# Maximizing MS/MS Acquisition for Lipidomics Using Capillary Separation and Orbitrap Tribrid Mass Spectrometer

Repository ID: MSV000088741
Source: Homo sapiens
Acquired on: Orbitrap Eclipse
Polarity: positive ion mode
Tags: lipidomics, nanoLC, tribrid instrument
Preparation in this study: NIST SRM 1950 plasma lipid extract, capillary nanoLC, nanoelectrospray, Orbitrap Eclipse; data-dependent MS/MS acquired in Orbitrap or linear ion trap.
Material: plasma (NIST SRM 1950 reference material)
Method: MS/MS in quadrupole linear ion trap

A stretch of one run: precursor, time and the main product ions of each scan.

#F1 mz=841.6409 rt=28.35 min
ms2 = [(87.0150,13),(104.0600,28),(122.9050,10),(124.9720,14),(127.1660,16),(184.0681,999),(185.0430,306),(186.0311,189),(187.0401,15),(242.0520,19),(257.8130,12),(268.0870,10),(364.0670,17),(366.9830,15),(408.1980,14),(469.2050,13),(491.3420,10),(501.3410,11),(503.3820,13),(513.2020,27),(518.3320,29),(531.0730,12),(551.0790,13),(560.0780,16),(602.3300,12),(627.4990,12),(631.2990,101),(656.7000,24),(657.5450,15),(658.5391,108),(658.9161,17),(782.4301,18),(782.7360,13)]

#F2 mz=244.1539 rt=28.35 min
ms2 = [(54.9621,749),(56.9211,37),(58.0181,26),(68.9570,30),(70.9420,22),(72.9871,249),(83.0141,999),(84.9490,31),(103.0130,33),(105.0430,20),(107.0570,19),(112.1140,58),(113.1040,16),(113.9790,19),(123.0850,23),(126.9750,23),(129.9180,80),(131.9541,58),(142.0110,17),(145.0840,16),(149.1330,40),(157.8330,29),(159.9110,214),(162.1020,23),(170.0200,56),(178.2290,29),(180.0730,17),(183.8030,16),(184.8730,19),(188.2180,45),(189.1310,19),(191.0300,18),(198.1480,22),(215.9390,87),(226.2550,46),(233.8510,36)]

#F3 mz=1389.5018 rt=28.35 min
ms2 = [(97.0800,279),(184.0731,219),(441.6991,188),(464.7220,236),(489.7790,187),(490.9970,170),(507.6001,189),(518.7180,192),(530.9131,239),(546.5650,184),(546.9610,248),(549.7791,277),(574.7521,609),(576.9150,175),(588.9760,158),(589.6760,196),(605.2900,155),(605.6520,801),(617.0330,942),(633.0161,219),(634.9870,290),(648.6040,321),(648.9540,343),(664.9170,292),(674.9320,170),(675.9560,181),(678.0470,181),(692.0771,183),(698.9000,999),(726.9791,496),(775.5390,158),(785.8730,197),(787.2891,152),(788.0110,154),(838.1110,236),(1185.0010,169)]

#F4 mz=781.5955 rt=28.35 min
ms2 = [(71.0560,35),(81.0390,16),(83.0171,12),(85.0581,35),(86.0321,148),(87.0580,19),(95.0830,15),(104.1160,11),(124.9670,24),(146.8990,216),(184.0921,999),(185.0550,127),(575.6741,21),(576.5500,150),(597.4750,63),(598.6090,480),(639.5700,12),(640.5911,133),(721.4620,16),(722.5790,227)]

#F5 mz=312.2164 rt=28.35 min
ms2 = [(54.9720,383),(56.9991,935),(66.9851,307),(69.0751,591),(71.0460,119),(72.9280,212),(79.0771,97),(81.0090,414),(82.0420,163),(83.0990,363),(84.0490,180),(91.0400,246),(92.0970,100),(94.9730,402),(96.1011,132),(97.0871,319),(98.0840,138),(107.0340,137),(108.9940,208),(121.1060,251),(122.0540,131),(123.0930,187),(132.9251,98),(135.1700,159),(136.0510,190),(137.1101,136),(149.0980,207),(164.9910,187),(221.0530,422),(222.0691,733),(225.1401,266),(225.9850,538),(239.0430,431),(240.0101,999),(249.1560,409),(267.2190,194)]

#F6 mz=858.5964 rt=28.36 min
ms2 = [(80.9610,14),(85.9980,150),(125.1150,17),(133.0440,15),(146.9340,175),(184.0390,999),(185.0500,170),(186.0550,39),(187.8730,17),(256.9990,16),(282.9341,27),(288.2180,18),(294.0150,15),(339.2860,14),(381.4000,15),(445.6931,17),(478.4810,14),(481.3841,13),(500.2211,12),(504.3890,21),(508.3090,36),(515.5050,25),(528.1230,15),(575.3770,16),(618.5140,16),(653.6151,62),(660.3430,16),(675.5830,819),(676.3630,62),(707.4060,15),(773.9420,13),(776.9390,22),(799.5820,288),(800.2521,23),(801.8691,17),(809.5500,26)]

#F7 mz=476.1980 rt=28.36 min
ms2 = [(72.9440,230),(142.0361,638),(148.9120,485),(150.0331,206),(150.9680,256),(167.0760,435),(168.0960,231),(169.0130,247),(193.2011,195),(202.0611,246),(221.1190,182),(222.0710,620),(223.0750,625),(224.0660,320),(225.1510,641),(226.0420,518),(227.0050,588),(239.0291,539),(240.1340,650),(241.0640,570),(242.0450,331),(285.0450,192),(296.1550,415),(297.0240,334),(298.2041,454),(299.1670,226),(300.2271,441),(301.1021,618),(302.0210,626),(334.7050,277),(371.0220,278),(372.2120,999),(384.8201,267),(420.1871,175),(423.2950,206),(461.4430,213)]

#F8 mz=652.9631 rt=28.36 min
ms2 = [(356.9261,112),(372.8811,58),(384.7950,82),(385.7810,363),(387.0340,58),(400.0430,203),(400.6571,105),(401.6910,93),(426.9011,118),(427.3700,86),(427.8690,314),(428.1931,102),(441.8000,178),(442.7680,208),(443.8860,64),(469.1640,119),(469.7810,392),(470.3500,71),(483.8181,85),(485.5361,66),(510.9800,104),(511.9490,503),(512.4211,70),(516.1370,85),(524.3920,65),(526.6400,125),(526.9900,336),(544.6710,81),(553.9390,999),(554.3391,68),(580.9951,105),(581.3690,392),(585.9221,309),(594.6780,81),(637.2900,170),(637.7751,61)]

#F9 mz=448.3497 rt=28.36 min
ms2 = [(56.9791,404),(71.0240,450),(72.0311,250),(72.9741,367),(74.0030,118),(80.9900,185),(91.0240,224),(92.0150,111),(100.0401,108),(122.9920,120),(124.9960,166),(133.0590,117),(142.0641,211),(149.0350,999),(150.0351,378),(162.9881,119),(166.9990,323),(167.8930,178),(171.1310,322),(184.0310,134),(199.1131,250),(209.1541,116),(224.0540,202),(226.0570,98),(226.8720,126),(297.1760,184),(316.6970,167),(346.2731,150),(359.9170,136),(360.2231,92),(361.2120,529),(361.6810,288),(362.0430,467),(362.4201,152),(389.0970,104),(429.9621,103)]

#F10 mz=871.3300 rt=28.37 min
ms2 = [(86.1081,51),(95.0141,38),(184.0081,999),(268.1120,134),(289.9230,15),(294.0421,22),(312.2421,53),(314.2740,161),(314.6810,22),(315.2660,280),(315.6570,40),(436.3150,15),(491.1001,19),(494.5221,21),(495.0050,18),(495.9550,49),(501.4020,19),(504.4380,39),(518.3171,23),(530.8561,17),(532.5360,19),(536.5110,29),(540.8030,20),(556.5671,17),(560.1500,34),(560.5870,16),(568.4150,17),(588.2100,16),(589.9590,17),(605.6121,19),(620.1280,17),(665.5810,16),(813.5350,59),(826.7051,56),(855.1830,29),(855.5320,30)]

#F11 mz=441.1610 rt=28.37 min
ms2 = [(56.9370,58),(66.9870,33),(69.0000,132),(70.9710,36),(81.0001,83),(82.9560,53),(85.0321,35),(95.1320,85),(99.0530,999),(109.0390,122),(110.9831,45),(115.1270,33),(123.0770,46),(135.1730,50),(149.0301,38),(153.0800,68),(159.0160,243),(180.8620,30),(181.1960,62),(199.1281,66),(202.1971,30),(203.1840,44),(265.0800,121),(301.1160,41),(327.0101,60),(328.0381,87),(329.1180,140),(341.0850,43),(352.0500,345),(356.6650,120),(357.0561,31),(381.3250,170),(384.2331,85),(385.2440,294),(398.8300,32),(423.1970,56)]

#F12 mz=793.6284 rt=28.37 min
ms2 = [(86.0560,71),(125.0970,29),(146.9350,21),(184.0421,999),(185.1400,256),(186.0921,148),(187.0020,72),(264.1471,10),(315.2320,13),(316.1971,13),(610.6301,35),(652.6290,41),(733.6360,11),(734.5180,45),(793.6221,85)]

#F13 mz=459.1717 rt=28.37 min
ms2 = [(57.0850,160),(72.9901,239),(90.9880,302),(119.1211,99),(123.1240,173),(149.0370,808),(150.0030,141),(151.0480,276),(158.9840,367),(167.0120,501),(168.9640,218),(191.0331,106),(207.0191,102),(220.9890,276),(221.9621,209),(223.0590,323),(225.0970,644),(226.0250,367),(226.9800,999),(227.9010,101),(235.2671,108),(239.1970,742),(239.8740,245),(240.2060,109),(241.0631,570),(280.9691,95),(283.0051,153),(295.0290,100),(297.1261,168),(298.9120,167),(300.3150,212),(300.7970,286),(301.1450,493),(371.1310,108),(384.4490,347),(443.4170,160)]

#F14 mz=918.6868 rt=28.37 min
ms2 = [(82.0150,16),(109.0130,25),(184.0670,125),(218.9590,17),(220.0201,19),(224.2781,107),(226.1631,17),(235.7840,19),(236.1890,999),(254.3131,102),(264.1870,586),(282.1301,33),(282.7841,28),(290.0870,16),(306.0821,48),(324.9550,17),(340.0460,16),(495.3880,33),(505.2210,37),(546.5610,41),(546.9840,23),(548.9020,22),(558.7140,171),(559.3030,23),(560.5950,39),(561.0150,48),(576.6050,358),(592.0730,17),(604.2500,31),(625.7551,37),(644.6320,19),(774.3310,24),(855.5360,20),(863.5310,19),(872.9840,24),(900.6920,61)]

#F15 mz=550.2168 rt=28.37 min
ms2 = [(73.0721,68),(149.0490,127),(150.0820,87),(167.0780,115),(168.1021,84),(221.0110,260),(221.9541,201),(223.0740,128),(224.1840,117),(225.1250,121),(226.0431,198),(227.0401,285),(239.1550,292),(240.0690,139),(241.0390,236),(241.7800,73),(242.1330,64),(295.0860,112),(295.9830,110),(296.8730,81),(297.2090,80),(298.3531,65),(301.0680,116),(355.8470,73),(356.7271,376),(372.0820,182),(385.1780,484),(426.8411,837),(440.2361,175),(441.2470,314),(468.8670,488),(476.4500,65),(496.2890,205),(496.7900,83),(497.2721,999),(510.6880,91)]

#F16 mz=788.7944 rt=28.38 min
ms2 = [(87.0190,236),(95.1020,17),(97.8720,18),(183.2330,141),(183.8780,999),(186.1190,30),(504.3960,45),(506.4520,44),(522.4260,12),(524.4130,96),(605.6180,43)]

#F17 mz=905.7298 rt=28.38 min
ms2 = [(86.1010,218),(99.0221,92),(103.9630,173),(181.0500,93),(183.9990,999),(238.9850,93),(282.9550,94),(292.1050,113),(303.9080,151),(306.0560,132),(312.0100,118),(324.8330,86),(341.0760,117),(341.4030,286),(344.0211,97),(352.0510,221),(359.2680,109),(428.9930,89),(431.9890,119),(466.9740,110),(539.3330,205),(554.4550,164),(602.4750,175),(615.5920,196),(623.7541,108),(628.3080,290),(628.6630,310),(631.3890,133),(632.4460,343),(658.4180,88),(663.6300,150),(761.3490,92),(769.9630,123),(778.6070,116),(790.0770,232),(802.2911,171)]

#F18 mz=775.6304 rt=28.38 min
ms2 = [(70.9750,16),(86.0910,125),(125.0760,15),(146.9471,193),(184.1010,999),(185.0611,184),(186.0750,43),(314.3070,167),(315.2850,379),(384.7770,15),(426.7591,15),(468.8231,22),(474.3190,20),(510.7751,16),(511.3620,18),(514.8720,13),(542.9080,16),(570.6340,144),(578.9930,11),(592.6120,348),(606.0610,21),(651.5800,26),(716.5361,193)]

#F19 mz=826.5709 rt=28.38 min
ms2 = [(86.0880,73),(87.1140,14),(125.0201,22),(146.9451,19),(184.0051,999),(185.0360,208),(186.0211,79),(645.5110,118),(645.9720,14),(648.7281,12),(769.5110,83)]

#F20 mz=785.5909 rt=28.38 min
ms2 = [(106.0871,17),(127.1151,31),(183.9410,999),(236.2720,42),(580.5801,21),(584.6331,32),(602.6010,45),(708.6221,10),(726.6000,23),(767.6440,30)]

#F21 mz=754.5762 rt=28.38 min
ms2 = [(71.0000,49),(85.0891,38),(125.0230,20),(184.0220,999),(185.0260,280),(186.0771,124),(570.6050,79),(614.6780,194)]

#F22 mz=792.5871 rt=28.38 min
ms2 = [(86.0630,56),(87.1001,15),(125.0290,18),(184.0910,999),(185.1001,253),(186.1111,224),(187.0730,65),(188.0710,12),(314.3181,25),(315.3470,39),(609.6000,12),(651.6110,25),(733.5240,18),(775.3590,12)]

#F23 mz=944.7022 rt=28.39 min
ms2 = [(80.8830,45),(103.9910,58),(111.0810,39),(123.0500,36),(137.0961,36),(184.0591,267),(252.2770,64),(262.2101,240),(264.2300,999),(280.0760,34),(282.3371,116),(319.8930,39),(334.2720,51),(335.3031,81),(340.4120,149),(489.2090,63),(495.0860,36),(504.0040,43),(534.0430,45),(570.2030,43),(581.3140,41),(584.6910,132),(586.6241,79),(590.2520,91),(601.5231,55),(602.5980,507),(625.7340,48),(665.6110,45),(729.7700,54),(749.4010,91),(753.3521,54),(761.3100,33),(764.4900,45),(764.8960,68),(808.5460,63),(926.6531,141)]

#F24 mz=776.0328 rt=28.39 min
ms2 = [(86.0660,85),(147.0030,152),(184.0130,999),(185.1050,140),(186.0800,81),(315.2820,544),(316.3330,710),(316.8300,106),(355.1380,168),(356.7600,250),(384.6990,320),(385.1040,158),(385.4750,105),(399.9791,92),(400.6691,120),(426.7940,422),(429.0871,97),(441.8980,239),(468.8230,433),(483.7310,123),(484.2121,84),(484.7350,104),(510.9131,852),(514.8821,368),(515.7941,97),(526.6100,78),(527.0040,130),(542.9150,539),(552.9451,244),(564.8370,194),(578.8450,349),(591.8311,107),(592.5270,154),(606.0460,354),(715.9290,590),(716.4031,94)]

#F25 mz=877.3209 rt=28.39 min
ms2 = [(86.0450,93),(110.9681,34),(147.0250,92),(184.0800,259),(184.9660,37),(218.1051,36),(258.2241,34),(301.0251,30),(313.6941,40),(314.3680,48),(315.3470,210),(316.1520,140),(337.2550,31),(379.2870,58),(410.2321,30),(485.1880,37),(489.9500,35),(505.4790,43),(507.1340,39),(526.0350,67),(527.5960,36),(563.3290,31),(597.3460,48),(604.6830,56),(606.4960,33),(627.4771,66),(628.5080,117),(752.5520,124),(777.2941,31),(810.6680,47),(811.8071,96),(843.6100,40),(854.9091,33),(861.8721,35),(862.3231,999),(862.8691,62)]

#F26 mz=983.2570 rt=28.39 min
ms2 = [(91.0481,131),(148.9610,82),(167.1171,106),(223.1281,159),(224.0421,69),(224.9230,70),(239.1280,71),(267.1290,57),(268.9070,120),(281.8961,49),(284.9230,323),(285.3000,122),(285.9060,58),(286.2380,52),(299.1040,644),(341.2791,170),(341.8220,101),(355.0570,999),(356.1150,766),(358.3080,48),(359.0461,643),(359.8530,393),(360.2121,172),(362.0511,55),(370.9820,155),(371.9510,69),(379.1630,70),(396.3340,51),(429.3260,61),(429.9810,197),(430.3820,100),(445.1611,105),(445.9660,53),(463.8590,77),(554.8680,63),(605.2730,67)]

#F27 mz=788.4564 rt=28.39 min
ms2 = [(95.1040,12),(97.9961,14),(126.1660,130),(183.9370,999),(186.0420,25),(328.3850,15),(504.4200,59),(506.3621,53),(522.4050,17),(524.4390,127),(605.6541,57)]

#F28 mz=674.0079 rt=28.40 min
ms2 = [(121.0291,138),(137.0961,132),(184.1511,256),(199.0590,177),(201.1990,148),(250.1800,143),(262.8440,122),(314.2360,876),(342.2070,173),(353.6691,729),(354.4331,214),(357.0650,183),(368.7130,138),(378.6780,128),(381.7730,999),(396.6850,314),(397.1210,207),(423.9881,918),(463.6770,171),(465.9430,785),(466.6620,134),(478.0370,140),(481.1021,392),(503.1600,171),(503.6720,237),(507.9360,781),(522.8620,767),(523.1860,310),(530.6480,185),(547.5420,131),(549.7361,154),(550.0920,701),(559.5210,142),(581.8840,296),(618.9711,141),(656.4880,157)]

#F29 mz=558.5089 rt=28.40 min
ms2 = [(81.0610,36),(82.9710,27),(85.0420,18),(95.0490,29),(107.0221,34),(123.1360,50),(127.0891,19),(135.0090,32),(137.0620,21),(147.0871,51),(161.0341,96),(165.2090,27),(175.0940,34),(179.0460,23),(189.1130,23),(202.0510,28),(203.2421,34),(215.1910,29),(216.0421,27),(229.1990,27),(233.1450,20),(236.1521,36),(243.0660,16),(247.3070,23),(257.2291,24),(264.2661,42),(277.9611,16),(284.7470,20),(285.2201,167),(312.8791,21),(313.3170,174),(369.3770,999),(397.4100,62),(400.8480,18),(491.9160,30),(523.5400,187)]

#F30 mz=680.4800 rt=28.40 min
ms2 = [(83.0540,50),(87.9950,41),(118.9481,42),(122.9930,44),(167.0540,40),(184.0090,46),(203.1440,55),(209.9360,58),(239.1210,119),(262.8661,55),(264.0651,78),(280.2591,464),(298.3610,105),(316.3050,301),(334.2480,84),(337.2190,39),(349.1501,56),(420.2461,125),(474.2180,68),(495.3071,58),(496.2610,143),(496.7601,67),(497.4160,217),(520.7321,40),(552.1691,88),(552.5381,80),(553.3391,187),(593.5860,52),(608.4380,112),(609.4031,474),(624.5521,47),(628.5000,79),(646.7070,999),(647.6380,64),(664.6130,821),(665.4221,372)]

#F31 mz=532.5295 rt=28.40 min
ms2 = [(89.0691,565),(97.0780,37),(102.0550,43),(104.8630,33),(105.9561,52),(108.9970,33),(112.1451,58),(123.1660,41),(125.0741,77),(134.9910,50),(151.0941,999),(157.9980,38),(166.1030,45),(184.1830,34),(184.9290,52),(255.1990,62),(261.1340,40),(266.0710,90),(269.2130,37),(273.1801,39),(279.0480,37),(284.0470,39),(312.3120,43),(381.3740,66),(386.0130,47),(395.3380,63),(443.0851,45),(462.5460,58),(472.3230,36),(473.3560,145),(490.5660,121),(490.9911,53),(497.2521,54),(498.9501,33),(514.3071,68),(514.7601,52)]

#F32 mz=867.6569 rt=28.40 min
ms2 = [(86.0770,106),(87.0000,26),(101.9761,25),(124.8610,34),(184.0120,999),(184.8060,31),(185.1470,325),(185.9711,211),(187.1761,21),(224.9390,17),(236.2800,36),(241.3020,13),(242.7870,13),(266.9521,38),(283.9991,209),(408.4040,20),(554.4100,38),(561.4400,24),(562.5551,13),(584.1900,23),(584.5990,37),(599.5450,35),(603.6180,23),(607.4450,27),(624.7081,22),(648.6170,21),(666.2841,18),(684.5710,20),(717.0770,18),(723.5671,14),(725.6560,18),(747.3580,13),(748.7480,24),(772.5530,37),(808.6541,21),(831.5750,13)]

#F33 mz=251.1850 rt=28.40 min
ms2 = [(56.9641,500),(59.0080,832),(59.9970,344),(69.0420,63),(81.0380,87),(86.9980,46),(98.9950,70),(101.0000,321),(105.1011,55),(106.0000,70),(111.0381,100),(120.0280,53),(125.0311,49),(136.8701,66),(138.0411,89),(139.1530,58),(147.0570,50),(148.9050,239),(150.0511,127),(151.1440,50),(153.0120,71),(153.8400,89),(163.0000,125),(164.0341,130),(169.9470,64),(196.1450,544),(198.0060,51),(200.8421,46),(210.1370,45),(215.9951,54),(221.9200,79),(223.9420,231),(228.9550,60),(234.1171,401),(235.2160,999),(235.9270,62)]

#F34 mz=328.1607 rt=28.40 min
ms2 = [(57.0361,140),(69.0070,47),(71.0020,34),(72.9840,71),(73.9881,26),(80.8911,17),(85.0380,49),(90.0841,26),(91.0450,82),(98.9670,170),(104.9561,18),(108.9130,31),(123.0900,67),(142.9610,18),(148.8270,15),(152.9260,45),(154.0781,40),(175.0440,17),(194.9390,18),(198.9471,19),(202.2130,20),(221.0600,714),(225.0070,282),(226.8161,46),(229.1300,34),(230.0510,57),(232.9850,59),(233.9690,60),(237.9800,22),(239.0470,999),(241.1791,18),(243.0401,16),(250.8650,29),(252.1140,38),(273.9810,21),(293.3670,17)]

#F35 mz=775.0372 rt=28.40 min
ms2 = [(70.9510,12),(85.0651,17),(86.0771,20),(147.0080,12),(184.1360,388),(185.1490,41),(221.0400,10),(239.0450,14),(299.1890,14),(314.3580,459),(315.3141,999),(383.7440,15),(426.0250,11),(467.7140,16),(509.8361,25),(513.7790,14),(541.9641,18),(551.9391,11),(578.0300,24),(605.0710,11),(714.8860,30),(716.5140,15)]

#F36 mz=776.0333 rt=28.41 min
ms2 = [(71.0820,140),(85.9930,148),(105.1161,101),(184.1401,999),(184.9190,171),(203.1081,177),(300.8190,88),(358.7180,187),(361.2740,216),(385.7220,108),(387.0251,136),(387.3870,375),(418.2190,193),(428.7480,436),(429.0670,175),(446.9370,92),(469.8140,87),(470.8420,573),(485.8240,170),(486.2371,174),(512.9010,659),(516.8900,419),(528.8940,143),(544.7210,100),(545.0961,175),(554.9401,136),(555.3521,124),(580.7280,492),(581.0441,164),(594.1320,90),(607.9310,356),(608.2390,169),(654.5960,109),(717.9460,201),(760.2770,91),(761.3540,322)]

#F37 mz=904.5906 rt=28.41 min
ms2 = [(123.1541,110),(137.1120,148),(184.1040,999),(184.9060,116),(229.1041,115),(242.0690,144),(247.2730,103),(249.0271,97),(254.0790,101),(256.1211,168),(275.8390,88),(279.8050,90),(285.0770,73),(291.1030,97),(305.9050,316),(316.2271,83),(325.8351,73),(329.3790,99),(341.1530,149),(425.3130,165),(441.8990,105),(463.2780,76),(504.2640,79),(504.6170,125),(505.0861,84),(513.1780,84),(548.5630,84),(592.3561,70),(606.9860,75),(627.5800,442),(631.3721,74),(728.8760,88),(735.0680,69),(845.2020,87),(886.6790,127),(904.5811,266)]

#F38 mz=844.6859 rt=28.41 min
ms2 = [(70.9181,46),(81.0431,52),(95.0480,39),(96.9950,63),(146.9191,262),(184.1160,999),(184.9980,46),(263.2190,35),(264.1770,362),(268.0041,41),(280.3470,90),(281.2930,41),(282.2860,61),(298.1111,64),(316.3640,62),(408.3641,70),(420.2131,48),(493.1320,72),(504.0340,42),(504.5260,85),(520.2220,32),(520.6371,68),(587.2770,39),(606.1461,48),(628.5930,71),(639.5140,64),(639.8300,35),(646.2550,63),(646.6890,841),(647.2190,76),(661.5770,442),(664.7620,744),(682.6021,155),(685.4711,50),(776.6880,46),(785.6730,616)]

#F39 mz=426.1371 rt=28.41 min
ms2 = [(56.9610,116),(69.0900,57),(80.9920,54),(83.0891,114),(84.0280,53),(85.0700,108),(90.9751,62),(93.0610,48),(94.9650,61),(97.1130,52),(101.0560,334),(120.9501,54),(138.9460,45),(145.0050,67),(155.0770,47),(165.8460,41),(202.9210,48),(229.0370,879),(231.1560,42),(251.1820,41),(271.0120,981),(285.2831,54),(288.9360,61),(326.0460,135),(349.0280,193),(354.0770,39),(354.8320,40),(355.7480,999),(356.3620,95),(357.9420,101),(369.8020,37),(383.7160,49),(384.1500,164),(406.9430,62),(409.1390,65),(417.9390,66)]

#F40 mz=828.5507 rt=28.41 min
ms2 = [(86.0611,92),(124.8520,26),(146.9420,29),(162.9310,48),(164.8760,19),(184.0361,999),(185.0090,155),(186.1020,52),(623.5030,30),(645.5580,160),(704.6000,14),(768.5801,13),(769.6030,140)]
